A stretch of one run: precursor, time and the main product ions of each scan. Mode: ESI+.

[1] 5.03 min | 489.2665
Large: m/z 109.0644	124.1145	138.1396	211.1032	244.9505	487.3063
Medium: m/z 83.0277	99.0423	136.1232	184.0712	187.1104	207.1647	214.0441	217.1277	222.1824	233.1195	283.1483	332.1655	333.1882	419.1671	471.3678	472.3565

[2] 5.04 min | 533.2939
Large: m/z 533.2949
Medium: m/z 407.1837	475.2916	531.2924	531.3749
Small: m/z 159.1265	169.0812	172.0557	172.1261	175.1200	209.1629	245.1336	249.1852	263.1210	267.1312	275.1206	277.2133	297.2025	318.2346	363.2104	379.2219	476.3006

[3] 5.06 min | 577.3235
Large: m/z 577.3210
Medium: m/z 155.1088	162.0669	181.1223	209.1233	209.1589	211.1337	227.0622	233.1543	251.1196	254.9931	261.1106	268.1271	363.2060	365.1285	451.2311	493.3143	519.3149	520.3161	574.3106	575.3177	575.4219

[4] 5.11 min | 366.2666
Large: m/z 348.2530	366.2685
Medium: m/z 101.0582	133.0979	147.1174	149.1318	156.0654	163.1080	165.0861	193.1257	203.0430	224.1278	240.1100	247.2025	248.1972	267.2589	295.2089	329.0276	339.2220	347.2114	347.2561	350.2115

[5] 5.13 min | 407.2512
Large: m/z 407.2471
Medium: m/z 89.0570	95.0451	149.0929	149.1350	153.1272	156.0767	173.0417	175.0748	187.1394	241.1111	249.1515	266.1515	275.0550	293.2227	330.0733	346.2677	352.2114	387.2558	388.2403	390.1835	405.2577

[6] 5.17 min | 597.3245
Large: m/z 597.3293
Medium: m/z 125.0956	227.1263	409.2136	595.3438
Small: m/z 99.0428	127.1133	141.0924	211.0955	228.1493	233.1541	238.1176	267.1610	308.0664	348.1746	377.2332	407.2353	547.4026	554.2957	579.3334	581.3582	594.3657

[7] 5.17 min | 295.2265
Large: m/z 129.0902	165.0771	219.1385	219.1935	275.1967	277.1750	277.2122	279.2325
Medium: m/z 97.1004	163.1095	165.1236	179.1036	193.1229	193.1568	196.1417	241.1895	249.0049	249.1939	251.2421	257.1068	261.2209	266.2771

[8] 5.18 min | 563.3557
Large: m/z 561.3434	563.3521
Medium: m/z 132.0517	169.0955	175.1457	177.0848	216.1284	235.1229	239.1253	251.1371	258.1797	273.1490	277.1479	309.1612	386.2218	387.2243	419.2370	435.2393	453.2562	464.3068	525.3520	529.3380

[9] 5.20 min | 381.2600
Large: m/z 139.1102	165.1260	193.1200	379.2185	379.2504
Medium: m/z 107.0827	135.1205	169.0433	177.1613	182.1164	189.0997	201.1494	233.1420	251.1197	253.1365	267.1207	280.2334	291.2047	337.1891	341.0986	345.2807	364.2567

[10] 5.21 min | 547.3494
Large: m/z 337.2330	545.2975	545.3461	547.3521
Medium: m/z 87.0438	119.0823	132.0998	139.1071	147.1289	176.0725	217.1485	229.1073	275.0796	281.1994	356.2362	369.2963	378.2274	403.2885	449.2506	487.2953	531.4025	545.4191

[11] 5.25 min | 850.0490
Large: m/z 808.0001
Medium: m/z 523.9580	563.9653	675.9846	676.9912	809.0085	850.0497
Small: m/z 245.9384	247.9346	431.9464	543.9564	655.9637	695.9719	810.0330

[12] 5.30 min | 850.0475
Large: m/z 808.0016	850.0477
Medium: m/z 471.9639	675.9794	809.0005	810.0081
Small: m/z 248.9196	299.9243	359.9489	367.2089	369.1901	431.9474	451.9568	452.9558	543.9631	695.9991

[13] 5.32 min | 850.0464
Large: m/z 807.9995	850.0518
Medium: m/z 543.9629	563.9543	675.9805	809.0042
Small: m/z 99.0439	133.0994	236.9588	247.9324	248.9134	319.9241	320.9276	431.9409	437.1923	583.9691	655.9844	809.0579

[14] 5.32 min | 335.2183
Large: m/z 335.2220
Medium: m/z 105.0717	124.1189	128.0694	149.1288	152.1083	162.1372	174.1061	175.1467	182.0659	183.0969	218.1076	223.0165	233.2281	241.0257	253.0134	259.1766	263.0930	297.1910	301.2133	315.1933	333.2024

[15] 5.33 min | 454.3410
Large: m/z 454.3414
Medium: m/z 91.0569	95.0843	111.0832	167.1063	175.1492	177.0647	187.1210	200.0994	207.1189	248.1095	270.1951	272.2084	277.2161	285.2471	311.1428	315.2343	331.2229	381.3221	438.3266	452.3016
Small: m/z 313.2181

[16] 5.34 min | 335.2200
Large: m/z 335.2177
Medium: m/z 109.0267	130.0902	179.0882	181.1067	265.2149
Small: m/z 137.0929	163.1413	176.1027	212.1137	217.0759	237.1149	275.1819	275.2404	279.2347	288.2410	291.1295	294.1700	294.2388	301.2093	319.2276	333.1989

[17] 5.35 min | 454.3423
Large: m/z 95.0873	109.0987	114.0653	121.0584	173.0947	193.1541	284.2156	296.1331	302.2050	305.1058	326.1899	364.0887	408.3397	421.3398	437.2501	437.2939	452.3520	454.3426
Medium: m/z 138.1229	160.1156	273.0992	435.4854

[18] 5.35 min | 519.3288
Large: m/z 165.0847	517.3084	519.3322
Medium: m/z 101.0565	122.1041	143.0824	143.1091	150.1003	195.0940	197.0910	207.1305	209.1528	217.0881	246.1402	269.2015	301.1853	311.2222	319.1824	359.1901	363.2318	443.3173	517.2364

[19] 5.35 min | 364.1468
Large: m/z 96.0497	108.0607	109.0995	123.0826	127.1108	135.1194	149.0619	166.0591	167.1424	170.0856	179.0981	183.0609	196.0924	253.1867	275.1991	285.2416	291.2007	312.1920	321.1407	327.2392	347.2203	362.3264

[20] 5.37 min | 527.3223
Large: m/z 116.0414	167.0659	174.1226	178.1623	184.0866	193.0965	194.1206	197.1191	229.1258	237.1581	247.0714	249.1273	254.2413	266.1211	279.1726	313.2371	319.2271	356.2133	469.3240	473.2331	491.2028	527.3282

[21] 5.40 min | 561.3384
Large: m/z 345.1982	561.3352
Medium: m/z 143.0326	175.0993	179.1075	192.1533	194.1272	207.0447	229.2093	267.1678	293.1696	335.2106	379.3133	393.2189	403.2449	419.1167	421.2498	445.2530	501.2662	504.2956	545.3464	559.3240

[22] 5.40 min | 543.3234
Large: m/z 540.3094	543.3185
Medium: m/z 91.0553	111.0782	125.0571	137.1413	158.1040	219.1005	225.1520	230.0685	233.1775	235.1599	279.1832	320.9023	355.0269	363.2220	386.2528	430.2707	488.3279	523.3429	523.3672	524.3303

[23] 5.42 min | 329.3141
Large: m/z 149.0577	268.2624
Medium: m/z 95.0871	111.0777	139.1114	173.1248	198.0200	207.2018	217.1896	268.0744	269.2619	270.2795	281.2355	281.2708	282.2794	293.2086	311.2218	313.2200	314.2123	315.1170	327.1822	327.2522

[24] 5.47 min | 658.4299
Large: m/z 344.3139
Medium: m/z 308.2923	309.2926	326.3046	337.1047	345.3200
Small: m/z 278.2820

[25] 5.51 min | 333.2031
Large: m/z 333.2012
Medium: m/z 100.0795	107.0841	127.1107	149.0549	159.0733	165.1093	177.1194	193.0634	219.1566	223.2032	227.0736	235.0759	241.2139	271.2152	299.0566	299.2170	313.2359	331.1540	331.1886	331.2599
Small: m/z 292.1814

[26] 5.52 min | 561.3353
Large: m/z 345.1980	559.3202	561.3426
Medium: m/z 143.1046	179.0645	193.1118	213.1188	233.1462	259.1779	263.1349	305.1991	315.1812	359.2166	373.2162	399.2388	403.2487	443.2403	463.2550	490.2904	540.2982	558.3142	559.3705

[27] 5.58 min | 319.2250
Large: m/z 319.2220
Medium: m/z 109.0997	139.1475	155.1362	179.1396	181.1601	182.0723	183.1365	186.1535	190.9542	191.1787	215.1756	235.2101	261.1096	263.2425	281.2441	299.2033	299.2523	315.1934	317.1988
Small: m/z 180.0916	282.2547

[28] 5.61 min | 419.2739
Large: m/z 419.2784
Medium: m/z 151.1112	163.1387	211.1458	277.1263	287.1502	296.0871	317.2104	319.1449	356.2302	381.2716	381.3090	417.2575	417.3415
Small: m/z 93.0675	177.1618	193.1184	209.1373	215.1634	227.1309	317.0590	353.2542

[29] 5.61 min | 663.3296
Large: m/z 475.2342	661.3776	661.4399	663.3389
Medium: m/z 100.0500	139.1114	167.1027	183.0996	184.0644	193.1164	209.0850	227.1194	335.2036	338.2175	347.2206	351.2079	359.2186	389.2336	398.2301	403.1458	426.2816	435.2438

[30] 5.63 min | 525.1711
Large: m/z 525.1755
Medium: m/z 95.0907	97.0651	99.0442	100.1084	119.0892	127.0391	143.0362	157.1013	169.0865	173.1308	193.1579	221.1523	231.1443	251.0855	265.2282	267.1568	293.1398	522.2376	522.2651	522.3368	523.3148

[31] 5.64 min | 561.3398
Large: m/z 561.3345
Medium: m/z 113.0563	127.1087	133.1004	139.1133	167.1113	179.1058	191.1040	219.1361	231.1360	248.1002	267.1796	282.1828	305.1670	309.1654	330.1510	413.2880	431.2357	461.2886	475.2856	559.3197	559.3646

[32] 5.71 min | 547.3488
Large: m/z 545.3452	547.3541
Medium: m/z 121.0702	131.0828	139.0752	140.1411	175.1138	194.1265	211.1429	212.2350	223.1668	227.2027	277.1792	319.1933	329.2103	355.1527	357.2364	371.2122	388.2544	419.2578	429.2208	431.2711

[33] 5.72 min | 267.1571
Large: m/z 251.1986	267.1553
Medium: m/z 125.0652	139.0794	165.1617	217.0969	249.1562
Small: m/z 97.1029	112.1096	126.0999	167.1414	175.1467	197.1554	203.1830	205.1991	227.1958	231.1418	233.0882	233.1925	249.2122

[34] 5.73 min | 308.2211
Large: m/z 192.1366	308.2184
Medium: m/z 95.0810	97.0995	121.0635	151.0709	163.0699	164.1033	169.0816	175.0736	187.0969	209.0949	217.1991	244.2000	251.1546	255.1683	262.2173	263.1891	270.1810	289.2263	290.2184	293.2053

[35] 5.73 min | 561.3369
Large: m/z 559.3204	561.3335
Medium: m/z 122.0687	125.0928	191.1060	217.1620	232.9300	246.1848	276.1730	291.1913	302.2983	345.2135	361.1886	377.2697	388.3124	419.2421	481.3221	503.3042	514.3536	541.2938	544.3893	559.2781

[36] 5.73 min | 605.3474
Large: m/z 279.1524	291.1892	295.2223	333.1806	337.1502	603.3124	603.3853	605.3550
Medium: m/z 163.1200	209.1482	233.1171	249.1835	265.1430	277.1783	296.1905	302.3044	338.1992	385.2236	417.2623	451.2172	456.2144	602.3799

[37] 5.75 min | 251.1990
Large: m/z 95.0919	105.0657	125.0968	133.1026	151.1139	169.1194	173.0936	183.1330	191.1422	191.1826	215.1431	217.1933	232.0593	234.1857	235.1646	235.1982
Medium: m/z 123.1113	175.1441

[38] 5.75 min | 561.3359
Large: m/z 561.3390
Medium: m/z 159.0836	171.0765	215.0898	217.1185	261.1111	277.1224	289.1385	291.2009	294.2090	321.1975	331.1216	345.1977	351.1189	359.2129	373.2407	375.2548	387.2122	447.2626	477.2900	558.3520	559.3533

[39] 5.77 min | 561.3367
Large: m/z 291.1954	561.3420
Medium: m/z 121.1035	159.0757	160.0795	227.1893	267.1485	272.2274	287.1583	292.1982	331.2511	349.1892	379.2128	404.2472	410.2231	443.2351	445.2565	451.2707	459.2698	465.3320	503.3060	559.3317

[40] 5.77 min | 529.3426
Large: m/z 455.2795	527.3248	529.3495
Medium: m/z 99.0425	160.1133	186.0727	207.1671	208.1439	215.1391	233.0959	245.1862	301.1784	313.0990	367.2605	409.3115	413.2699	416.3097	475.2883	509.3093	511.3382	511.3597	527.3602

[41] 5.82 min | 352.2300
Large: m/z 81.0713	105.0677	109.1003	117.0531	122.0252	148.1221	151.0648	185.0213	185.0948	191.1033	212.0734	215.1372	231.0760	231.2138	241.2011	263.1810	273.1328	290.1754	306.2462	313.1777	313.2137	350.1708

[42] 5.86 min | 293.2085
Large: m/z 293.2068
Medium: m/z 147.1163	151.1385	189.1083	232.1853	235.1964	241.1978	265.1513	291.1589	291.1986	291.2327
Small: m/z 175.1030	177.1251	205.0910	219.1182	221.0993	233.1408	240.1848	253.0922	274.2211	275.1677	276.1991

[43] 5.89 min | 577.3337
Large: m/z 275.1295	361.1939	577.3342
Medium: m/z 159.0625	173.1071	176.0854	195.0956	211.1543	217.1250	219.1180	227.1339	245.1464	259.1330	260.7063	275.1531	277.1339	295.2206	302.1261	479.2882	491.2985	575.3625	575.4197

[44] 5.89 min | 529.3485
Large: m/z 529.3529
Medium: m/z 109.0972	123.1162	137.1297	166.0721	169.0830	189.0866	201.0942	241.1561	247.1281	274.1658	277.2223	284.1746	291.1877	293.2061	371.2613	413.2588	415.2894	509.3799	510.3488	527.2985	527.3770

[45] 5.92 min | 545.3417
Large: m/z 543.3326	545.3453
Medium: m/z 83.0493	95.0852	165.1299	169.1164	177.0817	236.1506	251.1602	259.2041	267.1222	271.1532	319.1978	328.2597	329.2142	361.2276	373.2690	379.2499	405.2597	463.3022	464.3008	471.3315

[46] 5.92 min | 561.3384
Large: m/z 559.3199	561.3364
Medium: m/z 95.0512	105.0675	111.0404	141.0939	161.0909	191.0640	197.1314	207.1383	267.2089	269.1382	279.1314	345.2019	347.2242	353.2010	353.2368	387.2090	485.2972	541.2977	559.2332	559.3689

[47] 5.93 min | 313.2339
Large: m/z 313.2328
Medium: m/z 105.0312	123.1201	149.0586	159.1119	255.2307	256.1549	271.1695
Small: m/z 107.0448	113.0565	156.0975	173.1125	183.0968	191.1464	253.1443	267.2258	271.2606	275.1995	277.2125	291.0869	293.1997	311.1930

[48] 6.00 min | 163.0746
Large: m/z 163.0735
Medium: m/z 93.0661	105.0297

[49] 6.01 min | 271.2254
Large: m/z 90.0511	99.0801	112.1229	113.0964	137.1339	139.1084	151.1367	153.1270	155.1408	161.1335	165.1232	171.1306	205.1866	234.1895	235.2020	251.2466	252.2451	253.2203	254.2434	255.2324
Medium: m/z 124.1170	174.1392

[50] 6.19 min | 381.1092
Large: m/z 379.2339	379.2766	381.1090
Medium: m/z 131.0844	155.1365	170.1202	171.1028	195.1016	233.0860	267.1136	269.1385	271.2191	277.2232	288.2311	303.1812	306.0513	317.2457	322.3116	323.2500	338.1255	345.2433	361.6729

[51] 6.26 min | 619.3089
Large: m/z 619.3100
Medium: m/z 499.3628
Small: m/z 121.0654	239.0840	245.9404	247.9347	249.1416	321.1641	337.1072	351.1928	353.9566	455.9874	477.9895	500.3642	501.3672	539.3666	539.4243	540.0197	540.3608	558.0264	617.3624	617.4093

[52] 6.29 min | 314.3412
Large: m/z 314.3380
Medium: m/z 91.0545	149.0220	149.0581
Small: m/z 90.0896	95.0803	99.0818	129.0643	150.0291	179.0524	205.0827	205.1904	217.1878	231.1420	237.2086	269.2440	273.1424	297.2225	297.2435	297.2762	298.2430	312.2555

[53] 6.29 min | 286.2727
Large: m/z 268.2685	286.2689
Medium: m/z 95.0797	97.0983	127.1057	135.0796	137.0940	152.9962	179.1346	199.2196	221.2305	244.9746	250.2253	253.0079	267.1654	268.2372	269.2400	269.2598
Small: m/z 153.1613	283.1687

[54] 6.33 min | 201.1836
Large: m/z 89.0600	201.1815
Medium: m/z 167.0116

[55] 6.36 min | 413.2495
Large: m/z 413.2491
Small: m/z 153.1200	157.0974	159.0775	161.1308	165.0020	174.1365	177.1621	231.0818	251.2408	263.2316	264.2575	269.2354	269.2632	295.2336	297.1866	353.2653	376.2479	393.3417	397.3078	411.0841	411.2314

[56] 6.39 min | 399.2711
Large: m/z 95.0884	132.0684	137.0949	163.1480	169.0887	184.0693	199.0682	232.1023	237.2054	241.1855	245.1612	255.2105	257.1884	258.1290	297.1208	309.2802	315.2298	353.1975	353.2488	365.1325	382.2840	397.2910

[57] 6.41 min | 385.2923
Large: m/z 385.2937
Medium: m/z 91.0541	277.0928	342.2312	360.2365	361.2289
Small: m/z 121.0991	130.0455	133.0860	161.1264	173.1327	184.0668	243.2078	248.0659	264.1742	270.1854	277.2196	309.2481	343.2134	348.1604	383.2685	383.3436

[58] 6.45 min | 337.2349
Large: m/z 337.2330
Small: m/z 151.1026	174.1242	175.1074	187.1350	190.0956	197.1438	203.1257	207.1877	213.1615	223.2175	249.2264	255.0612	273.1805	279.2226	291.1965	319.2364	331.1827	335.1446	335.1791	335.2019	335.2554

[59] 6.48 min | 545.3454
Large: m/z 545.3469
Medium: m/z 93.0693	143.1024	165.0904	181.0794	183.0928	209.1172	225.1070	233.1452	233.1901	245.1585	255.1267	261.1481	279.1997	321.2493	329.2093	330.2053	343.2346	345.2076	379.2137	387.2515	543.3278

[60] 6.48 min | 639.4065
Large: m/z 639.4072
Medium: m/z 93.0742	137.1306	149.0995	161.0934	165.0914	177.1120	192.1031	220.1348	227.1326	313.2110	322.1717	323.2539	327.1911	337.2311	415.7766	553.3018	622.4435	623.4460	624.4251	637.3613	637.4196

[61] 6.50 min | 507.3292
Large: m/z 507.3285
Small: m/z 89.0617	107.0859	113.1325	127.1120	165.1285	183.0987	195.1382	207.1742	211.1700	215.1439	241.1534	289.2155	313.2437	349.2075	373.7074	420.3250	453.3272	457.3439	489.3324	505.3138	505.3828

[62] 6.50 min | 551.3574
Large: m/z 551.3527
Medium: m/z 173.1227	271.2545	548.3596	549.3625
Small: m/z 97.0624	118.0710	128.0370	141.1597	177.1253	188.1148	197.2305	232.1290	253.0343	269.1739	281.1666	282.1471	307.1901	355.2289	377.2198	381.1617	381.2815

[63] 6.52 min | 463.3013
Large: m/z 463.3034
Medium: m/z 93.0691	109.0270	115.0785	120.0485	125.0965	135.0777	147.1131	155.0589	159.0748	163.0714	164.0916	173.1312	187.0214	187.1515	210.1534	237.1453	289.2766	293.2943	313.2366	315.2853	461.2792

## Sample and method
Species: Homo sapiens
Mass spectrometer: maXis
Preparation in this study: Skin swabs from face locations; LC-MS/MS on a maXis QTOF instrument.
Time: day 1, 0 hours after first use
Treatment: Colgate facial cleanser
Material: facial skin swab
Study: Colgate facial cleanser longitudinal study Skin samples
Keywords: Facial cleanser, skin, temporal
Accession: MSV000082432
